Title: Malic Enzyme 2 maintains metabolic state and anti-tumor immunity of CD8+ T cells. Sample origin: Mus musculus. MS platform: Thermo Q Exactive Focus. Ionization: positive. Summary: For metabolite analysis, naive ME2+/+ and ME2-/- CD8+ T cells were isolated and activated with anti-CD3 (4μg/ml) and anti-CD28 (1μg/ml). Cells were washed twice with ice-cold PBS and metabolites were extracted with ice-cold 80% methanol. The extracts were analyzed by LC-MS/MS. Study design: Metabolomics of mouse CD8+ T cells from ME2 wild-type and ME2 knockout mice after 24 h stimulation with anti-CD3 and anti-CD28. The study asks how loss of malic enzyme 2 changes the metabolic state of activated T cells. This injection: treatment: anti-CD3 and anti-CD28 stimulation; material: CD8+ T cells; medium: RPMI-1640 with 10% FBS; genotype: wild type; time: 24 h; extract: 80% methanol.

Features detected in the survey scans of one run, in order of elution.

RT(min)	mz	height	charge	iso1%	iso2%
16.31	844.143	1.5e5	-	-	-
16.31	995.079	1.5e5	-	-	-
16.31	914.321	1.5e5	-	-	-
16.31	242.907	1.4e5	-	-	-
16.31	838.764	1.4e5	-	-	-
16.31	912.239	1.3e5	3	142	-
16.31	834.765	1.1e5	-	-	-
16.31	913.904	1.0e5	-	-	-
16.33	84.081	1.9e6	-	-	-
16.33	837.303	3.7e5	-	-	-
16.33	839.071	3.7e5	-	-	-
16.33	991.355	3.3e5	-	-	-
16.33	195.968	3.0e5	-	-	-
16.33	910.658	3.0e5	-	-	-
16.33	837.149	2.7e5	-	-	-
16.33	910.491	2.4e5	2	85	-
16.33	777.712	2.4e5	-	-	-
16.33	993.353	2.3e5	-	-	-
16.33	910.909	2.2e5	-	-	-
16.33	842.299	2.2e5	-	-	-
16.33	838.917	2.0e5	-	-	-
16.33	837.842	1.7e5	-	-	-
16.33	914.489	1.6e5	-	-	-
16.33	995.261	1.5e5	-	-	-
16.33	991.809	1.5e5	-	-	-
16.34	989.539	5.3e5	-	-	-
16.34	908.910	3.8e5	-	-	-
16.34	837.457	3.5e5	-	-	-
16.34	839.225	2.7e5	-	-	-
16.34	777.639	2.5e5	-	-	-
16.34	779.353	2.3e5	-	-	-
16.34	840.607	1.9e5	-	-	-
16.34	989.084	1.9e5	-	-	-
16.34	993.536	1.7e5	-	-	-
16.34	837.071	1.6e5	-	-	-
16.34	993.901	1.6e5	-	-	-
16.34	777.497	1.5e5	-	-	-
16.34	843.912	1.4e5	-	-	-
16.34	909.243	1.4e5	-	-	-
16.34	324.928	1.4e5	-	-	-
16.34	993.627	1.3e5	-	-	-
16.34	103.123	1.1e5	-	-	-
16.36	907.078	6.7e5	-	-	-
16.36	989.357	5.3e5	-	-	-
16.36	906.827	4.4e5	3	135	-
16.36	837.380	4.1e5	-	-	-
16.36	989.721	4.0e5	-	-	-
16.36	837.535	3.7e5	-	-	-
16.36	989.630	3.3e5	-	-	-
16.36	908.743	3.1e5	3	103	-
16.36	840.685	2.9e5	-	-	-
16.36	837.688	2.4e5	-	-	-
16.36	995.352	2.1e5	-	-	-
16.36	997.534	1.6e5	-	-	-
16.36	912.405	1.5e5	3	94	-
16.36	995.445	1.4e5	-	-	-
16.36	993.171	1.4e5	-	-	-
16.36	780.637	1.1e5	-	-	-
16.37	837.226	3.7e5	-	-	-
16.37	908.993	3.1e5	-	-	-
16.37	907.328	3.0e5	-	-	-
16.37	910.574	2.3e5	-	-	-
16.37	989.903	2.2e5	-	-	-
16.37	840.916	1.6e5	-	-	-
16.37	128.126	1.6e5	-	-	-
16.37	217.950	1.5e5	-	-	-
16.37	241.049	1.4e5	-	-	-
16.37	779.424	1.2e5	-	-	-
16.37	835.150	1.1e5	-	-	-
16.39	906.911	4.4e5	3	138	-
16.39	907.412	2.4e5	1	48	-
16.39	995.533	2.3e5	-	-	-
16.39	993.445	2.0e5	-	-	-
16.39	986.721	1.9e5	-	-	-
16.39	834.919	1.8e5	-	-	-
16.39	223.045	1.7e5	-	-	-
16.39	910.409	1.6e5	3	198	-
16.41	989.448	4.6e5	-	-	-
16.41	912.656	2.4e5	-	-	-
16.41	840.763	2.3e5	-	-	-
16.41	154.005	1.9e5	-	-	-
16.41	991.720	1.9e5	-	-	-
16.41	846.292	1.8e5	-	-	-
16.41	836.840	1.7e5	-	-	-
16.41	777.925	1.6e5	-	-	-
16.41	842.529	1.0e5	-	-	-
16.42	991.537	3.1e5	-	-	-
16.42	649.183	1.5e5	-	-	-
16.42	995.625	1.4e5	-	-	-
16.42	993.719	1.2e5	-	-	-
16.42	908.158	1.2e5	2	147	-
16.42	906.577	1.1e5	-	-	-
16.44	627.201	9.3e5	1	25	-
16.44	989.812	2.0e5	-	-	-
16.44	993.262	1.6e5	-	-	-
16.45	904.326	1.9e5	3	124	-
16.45	904.243	1.7e5	-	-	-
16.45	988.902	1.1e5	-	-	-
16.47	236.945	1.6e5	-	-	-
16.47	185.021	1.5e5	-	-	-
16.47	912.489	1.4e5	-	-	-
16.47	991.173	1.2e5	-	-	-
16.47	280.909	1.2e5	-	-	-
16.48	127.123	1.9e6	-	-	-
16.48	133.133	1.1e6	-	-	-
16.48	97.991	4.0e5	-	-	-
16.48	112.978	1.7e5	-	-	-
16.48	139.018	1.5e5	-	-	-
16.48	834.841	1.5e5	-	-	-
16.48	836.764	1.2e5	-	-	-
16.50	838.378	2.0e5	-	-	-
16.50	906.411	1.3e5	-	-	-
16.51	72.081	2.4e6	-	-	-
16.51	904.578	1.5e5	-	-	-
16.53	158.165	1.6e6	-	-	-
16.53	218.984	3.0e5	-	-	-
16.53	177.958	2.9e5	-	-	-
16.53	904.745	1.7e5	-	-	-
16.53	908.744	1.7e5	-	-	-
16.53	840.838	1.1e5	-	-	-
16.54	141.005	5.1e5	-	-	-
16.54	143.995	3.0e5	-	-	-
16.56	98.975	2.1e6	-	-	-
16.56	187.945	2.5e5	-	-	-
16.56	986.905	1.1e5	-	-	-
16.59	199.039	4.3e5	-	-	-
16.59	909.077	1.7e5	-	-	-
16.59	240.990	1.6e5	-	-	-
16.59	775.281	1.5e5	-	-	-
16.59	139.998	1.1e5	-	-	-
16.60	118.086	9.4e5	-	-	-
16.60	188.176	7.0e5	-	-	-
16.60	146.165	5.2e5	-	-	-
16.60	218.934	1.3e5	-	-	-
16.60	990.719	1.2e5	-	-	-
16.60	906.662	1.1e5	-	-	-
16.62	156.077	6.3e5	-	-	-
16.62	186.058	1.8e5	-	-	-
16.63	85.084	1.2e5	-	-	-
16.65	220.925	1.8e5	-	-	-
16.69	198.044	1.7e5	-	-	-
16.69	836.610	1.7e5	-	-	-
16.69	992.627	1.2e5	-	-	-
16.69	364.203	1.2e5	-	-	-
16.69	908.159	1.1e5	-	-	-
16.71	359.124	2.6e5	-	-	-
16.71	237.979	2.0e5	-	-	-
16.71	297.022	2.0e5	-	-	-
16.72	834.919	2.2e5	-	-	-
16.72	836.764	1.6e5	-	-	-
16.74	986.813	2.1e5	-	-	-
16.74	162.005	1.5e5	-	-	-
16.75	835.150	1.5e5	-	-	-
16.80	836.687	1.8e5	-	-	-
16.82	835.227	1.5e5	-	-	-
16.83	986.721	2.7e5	-	-	-
16.85	904.579	2.7e5	-	-	-
16.85	835.073	2.0e5	-	-	-
16.85	986.631	1.6e5	-	-	-
16.86	986.449	2.2e5	-	-	-
16.86	398.213	1.0e5	-	-	-
16.88	988.446	1.9e5	-	-	-
16.88	904.829	1.4e5	-	-	-
16.88	908.075	1.1e5	-	-	-
16.88	848.291	1.1e5	-	-	-
16.89	904.495	3.2e5	-	-	-
16.89	112.087	2.3e5	-	-	-
16.89	904.411	2.1e5	-	-	-
16.89	834.842	1.7e5	-	-	-
16.89	906.074	1.6e5	-	-	-
16.89	904.244	1.1e5	2	150	-
16.89	986.904	1.1e5	-	-	-
16.91	116.071	1.6e6	-	-	-
16.91	775.425	1.4e5	-	-	-
16.91	952.746	1.1e5	-	-	-
16.92	986.539	2.4e5	-	-	-
16.92	834.996	2.1e5	-	-	-
16.92	835.304	2.0e5	-	-	-
16.92	988.628	1.9e5	-	-	-
16.92	906.326	1.9e5	-	-	-
16.92	955.075	1.3e5	-	-	-
16.92	857.670	1.3e5	-	-	-
16.92	952.855	1.1e5	-	-	-
16.94	906.159	1.5e5	3	118	-
16.94	857.470	1.5e5	-	-	-
16.95	954.963	1.5e5	-	-	-
16.95	836.610	1.4e5	-	-	-
16.95	952.633	1.4e5	-	-	-
16.98	115.087	1.5e6	1	5	-
16.98	177.061	6.3e5	-	-	-
16.98	70.065	5.5e5	1	11	-
16.98	217.053	1.5e5	-	-	-
16.98	906.411	1.5e5	-	-	-
16.98	211.036	1.0e5	-	-	-
17.00	155.079	6.3e5	-	-	-
17.00	147.113	1.6e5	-	-	-
17.00	275.038	1.1e5	-	-	-
17.01	836.532	1.4e5	-	-	-
17.03	89.107	6.0e5	-	-	-
17.04	142.134	1.4e6	-	-	-
